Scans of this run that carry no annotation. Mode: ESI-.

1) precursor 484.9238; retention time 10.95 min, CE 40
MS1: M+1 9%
m/z = 134.987,284.289,202.951,136.960,200.954,283.286,134.963,78.959,282.281,283.253,68.996,142.018,284.257,112.986,281.278,282.253,156.006,285.261,167.077,180.024,73.976,97.867
Abund = 100,99,95,88,86,80,76,56,52,27,17,17,16,16,10,9,6,5,5,4,4,4

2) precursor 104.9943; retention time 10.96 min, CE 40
m/z = 104.994,61.988,99.926,77.971
Abund = 100,40,34,16

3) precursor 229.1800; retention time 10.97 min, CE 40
m/z = 112.986,59.014,68.995,113.989
Abund = 100,44,21,2

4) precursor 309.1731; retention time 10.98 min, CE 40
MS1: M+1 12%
m/z = 96.961,309.173,183.012,146.961,174.956,122.975,79.957,165.979,98.956
Abund = 100,52,16,8,5,5,4,3,3

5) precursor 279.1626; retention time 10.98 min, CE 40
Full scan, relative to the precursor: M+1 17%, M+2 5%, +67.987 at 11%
m/z = 96.961,279.163,116.034,112.986,61.988,78.959,234.815,68.996,154.825,173.136,97.888,69.075
Abund = 100,38,3,3,3,3,3,2,2,2,2,2

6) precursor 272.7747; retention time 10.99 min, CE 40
m/z = 126.905,270.776,272.774,59.014
Abund = 100,19,19,3

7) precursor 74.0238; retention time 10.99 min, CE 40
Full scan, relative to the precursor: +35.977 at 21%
m/z = 74.024,72.017,56.013,72.008,55.010
Abund = 100,9,7,2,1

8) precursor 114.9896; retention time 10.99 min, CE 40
m/z = 68.995,112.986,69.999,113.003
Abund = 100,5,3,2

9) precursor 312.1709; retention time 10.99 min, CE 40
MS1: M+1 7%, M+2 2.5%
m/z = 183.012,96.960,98.956,312.170,310.177,146.961,79.957,59.014,184.015,174.955,167.877,75.008,129.057,154.938,81.954,182.836,196.881,62.997
Abund = 100,95,60,59,26,17,16,14,13,12,4,4,3,3,3,3,3,3

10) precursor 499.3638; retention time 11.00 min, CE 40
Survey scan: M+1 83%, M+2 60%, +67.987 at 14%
m/z = 298.305,299.308,297.300,296.293,78.959,142.018,295.288,112.986,201.055,298.271,156.006,219.065,68.996,152.996
Abund = 100,83,74,38,33,12,11,4,4,4,3,3,3,2

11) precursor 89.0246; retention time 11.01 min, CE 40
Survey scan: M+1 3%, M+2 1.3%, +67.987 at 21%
m/z = 89.025,87.009,64.037,54.070
Abund = 100,3,2,2

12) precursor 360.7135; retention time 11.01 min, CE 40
m/z = 126.905,360.714,61.988,105.002,87.963
Abund = 100,14,3,2,2

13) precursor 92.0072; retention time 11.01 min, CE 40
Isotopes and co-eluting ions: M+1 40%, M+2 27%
m/z = 69.811,65.480
Abund = 100,87

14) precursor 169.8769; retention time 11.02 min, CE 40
m/z = 169.877,127.076,97.067,167.877,126.065,125.097,85.029,99.926,100.967,108.053,103.098,106.050
Abund = 100,20,15,14,14,10,9,7,6,6,6,5

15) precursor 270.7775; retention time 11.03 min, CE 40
m/z = 126.905,270.777,268.778
Abund = 100,27,7

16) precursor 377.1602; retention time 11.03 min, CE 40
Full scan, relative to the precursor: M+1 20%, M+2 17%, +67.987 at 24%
m/z = 309.173,96.961,311.168,310.176,78.959,174.956,146.961,61.988,68.996,79.957,112.986
Abund = 100,56,21,20,13,13,7,6,3,2,2

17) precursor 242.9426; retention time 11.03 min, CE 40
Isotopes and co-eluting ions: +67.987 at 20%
m/z = 146.961,59.013,174.956,118.966,181.160,87.009,225.148,235.254,66.911
Abund = 100,44,20,5,5,3,3,3,2

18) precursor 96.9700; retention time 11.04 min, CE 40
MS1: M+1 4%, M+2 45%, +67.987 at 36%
m/z = 78.959,96.970,77.966
Abund = 100,19,4

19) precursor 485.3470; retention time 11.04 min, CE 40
m/z = 284.289,283.285,282.283,78.959,283.254,142.018,281.279,284.258,285.261,202.951,282.253,219.065,68.996,156.005
Abund = 100,72,35,24,10,9,8,8,8,5,4,3,2,2

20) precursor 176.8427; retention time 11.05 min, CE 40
m/z = 176.843,146.961,118.966,147.965,156.944
Abund = 100,27,15,1,1

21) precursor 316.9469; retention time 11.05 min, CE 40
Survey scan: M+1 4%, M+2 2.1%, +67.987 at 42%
m/z = 112.986
Abund = 100

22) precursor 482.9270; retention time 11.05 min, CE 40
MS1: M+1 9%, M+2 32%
m/z = 282.282,283.286,281.278,284.289,200.954,78.959,280.275,283.254,284.257,282.251,142.018,134.987,281.247,134.963,68.996,202.951,141.015
Abund = 100,49,48,19,19,17,15,13,11,8,7,6,5,4,3,2,2

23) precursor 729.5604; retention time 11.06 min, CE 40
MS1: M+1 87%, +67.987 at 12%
m/z = 279.232,280.235,281.246,282.251,78.959,140.011,283.256,267.233,268.235,156.006,196.037,467.332,279.200,112.986,267.260,284.259,152.995
Abund = 100,90,82,60,59,35,19,14,8,3,3,2,2,2,2,2,2

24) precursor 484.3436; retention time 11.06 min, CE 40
m/z = 283.285,284.289,282.282,281.278,78.959,283.255,200.955,284.257,142.018,202.951,219.065,285.263,201.055,282.254,281.247,280.275,156.005,112.985
Abund = 100,86,64,24,21,11,8,8,8,6,5,4,4,3,2,2,2,2

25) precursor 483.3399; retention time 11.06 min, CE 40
m/z = 282.282,283.285,284.289,281.278,78.959,280.276,283.255,200.954,281.247,282.250,284.258,134.987,142.018,202.951,219.065,285.259,68.996,134.963,282.314,201.055
Abund = 100,98,45,42,20,13,13,13,7,6,6,6,5,5,5,5,4,4,3,2

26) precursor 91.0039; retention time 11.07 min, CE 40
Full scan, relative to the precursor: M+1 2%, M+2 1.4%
m/z = 89.025
Abund = 100

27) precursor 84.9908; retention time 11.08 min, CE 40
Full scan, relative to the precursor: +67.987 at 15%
m/z = 84.991,83.025,66.891,62.947
Abund = 100,48,25,25

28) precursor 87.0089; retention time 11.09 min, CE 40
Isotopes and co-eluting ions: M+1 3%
m/z = 87.009,51.914
Abund = 100,14

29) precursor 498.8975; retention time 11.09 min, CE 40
m/z = 298.305,297.301,200.954,299.308,296.297,78.959,202.950,295.293,142.018,219.066,112.986,68.996,201.055,156.005
Abund = 100,59,51,37,31,23,10,10,9,5,3,3,3,3

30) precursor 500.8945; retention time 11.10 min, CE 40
m/z = 299.308,298.305,297.301,200.954,78.959,202.952,305.248,142.018,68.996,156.006,219.066,112.986
Abund = 100,77,42,34,27,23,16,9,7,4,3,3

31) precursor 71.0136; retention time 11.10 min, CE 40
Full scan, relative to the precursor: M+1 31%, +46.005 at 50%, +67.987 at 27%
m/z = 71.014,68.995,53.003
Abund = 100,10,2

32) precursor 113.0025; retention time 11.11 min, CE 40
m/z = 68.996,113.003,84.991
Abund = 100,3,3

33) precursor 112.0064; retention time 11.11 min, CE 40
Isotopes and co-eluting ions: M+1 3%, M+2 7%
m/z = 68.996,84.991
Abund = 100,3

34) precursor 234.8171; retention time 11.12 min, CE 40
m/z = 126.905,233.154,234.817,96.970,198.840
Abund = 100,43,21,4,3

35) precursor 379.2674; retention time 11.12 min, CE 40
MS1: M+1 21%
m/z = 311.168,61.988,78.959,174.956,96.960,312.170,146.961,284.228,333.258,190.987,68.996
Abund = 100,63,59,43,37,32,12,8,7,6,6

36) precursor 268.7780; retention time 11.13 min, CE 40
m/z = 126.905,268.778
Abund = 100,23

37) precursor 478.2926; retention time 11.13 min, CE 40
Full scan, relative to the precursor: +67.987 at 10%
m/z = 281.248,282.251,283.254,78.959,140.012,280.235,214.048,196.036,152.995,112.986,279.232,156.005
Abund = 100,75,21,12,6,5,5,4,4,2,2,2

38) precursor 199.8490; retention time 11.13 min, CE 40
m/z = 57.975,139.112,103.977,61.988,59.014,199.849,183.103
Abund = 100,7,7,6,5,3,2

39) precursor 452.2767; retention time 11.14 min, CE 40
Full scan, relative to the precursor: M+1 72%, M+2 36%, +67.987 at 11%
m/z = 255.232,112.986,256.236,78.959,257.240,152.995,156.005,61.988,214.048
Abund = 100,74,65,20,8,7,6,3,2

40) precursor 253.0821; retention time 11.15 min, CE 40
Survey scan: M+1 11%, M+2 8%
m/z = 253.082,112.985,160.872,68.996,206.082,96.961,110.958,116.960,163.819,56.082
Abund = 100,12,5,4,4,3,3,3,3,2

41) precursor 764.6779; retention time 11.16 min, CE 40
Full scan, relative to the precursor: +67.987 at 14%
m/z = 78.959,296.290,295.286,297.295,142.018,294.282,298.305,140.012,299.309,293.279,141.015,283.286,156.005,201.054,282.251,292.275,112.986,282.282,281.277,281.247,96.970,152.996,283.257
Abund = 100,61,55,43,38,36,24,15,14,14,11,8,4,4,3,3,3,3,3,3,2,2,2

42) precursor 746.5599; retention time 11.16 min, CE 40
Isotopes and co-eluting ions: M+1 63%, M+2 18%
m/z = 282.251,281.248,283.259,78.959,284.267,140.011,285.269,152.995,296.267,269.247,196.038,141.015,142.018,295.263,197.041,112.986,270.250,577.437,280.235,701.699,156.007,355.192
Abund = 100,84,61,59,35,30,17,9,7,5,5,4,4,3,3,3,3,3,2,2,2,2

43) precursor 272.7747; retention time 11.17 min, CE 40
m/z = 126.905,270.777,272.775,59.014
Abund = 100,22,19,2

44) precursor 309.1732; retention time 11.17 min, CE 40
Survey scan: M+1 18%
m/z = 96.961,309.174,174.955,146.961,183.012,165.978,151.076,216.008,146.081,209.154,122.975,151.040,112.986,104.954,147.085,238.097,209.118,79.958,87.008,249.770,228.103,98.103
Abund = 100,48,29,28,15,14,6,6,6,5,4,4,4,4,4,4,4,3,3,3,3,3

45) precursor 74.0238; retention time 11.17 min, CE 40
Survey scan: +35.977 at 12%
m/z = 74.024,56.013,72.017,72.008
Abund = 100,7,5,2

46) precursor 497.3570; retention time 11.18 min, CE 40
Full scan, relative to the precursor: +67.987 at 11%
m/z = 297.301,296.298,298.305,295.294,78.959,299.308,200.955,294.289,142.018,112.986,201.054,219.064,68.996
Abund = 100,76,45,38,31,19,9,9,8,8,2,2,2

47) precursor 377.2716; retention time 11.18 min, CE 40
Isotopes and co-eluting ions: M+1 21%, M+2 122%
m/z = 78.959,174.955,311.168,146.961,61.988,96.960,309.173,356.035,96.970,68.995,52.985
Abund = 100,76,52,46,46,23,20,14,12,10,7

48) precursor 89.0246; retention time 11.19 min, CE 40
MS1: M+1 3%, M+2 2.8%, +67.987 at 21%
m/z = 89.025,87.009,84.476,75.937,56.457
Abund = 100,4,2,2,1

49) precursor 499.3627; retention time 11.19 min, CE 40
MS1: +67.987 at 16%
m/z = 298.305,299.308,297.301,296.298,78.959,142.018,219.064,295.294,112.986,156.005,200.954,201.054
Abund = 100,89,70,27,17,8,5,5,5,4,3,2

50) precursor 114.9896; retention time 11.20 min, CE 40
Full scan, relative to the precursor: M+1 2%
m/z = 68.996,112.986,84.991,69.999,113.003
Abund = 100,6,3,3,2

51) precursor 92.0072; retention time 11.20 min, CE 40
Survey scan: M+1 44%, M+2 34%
m/z = 75.729,83.934,77.213,87.157,71.622,69.630,53.548
Abund = 100,98,98,95,94,93,81

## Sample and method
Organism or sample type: Caenorhabditis elegans
Treatment: heat shock
Method: negative mode
Fraction: 4.5-5 min
This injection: fractionation: fraction 4.5-5 min
Study: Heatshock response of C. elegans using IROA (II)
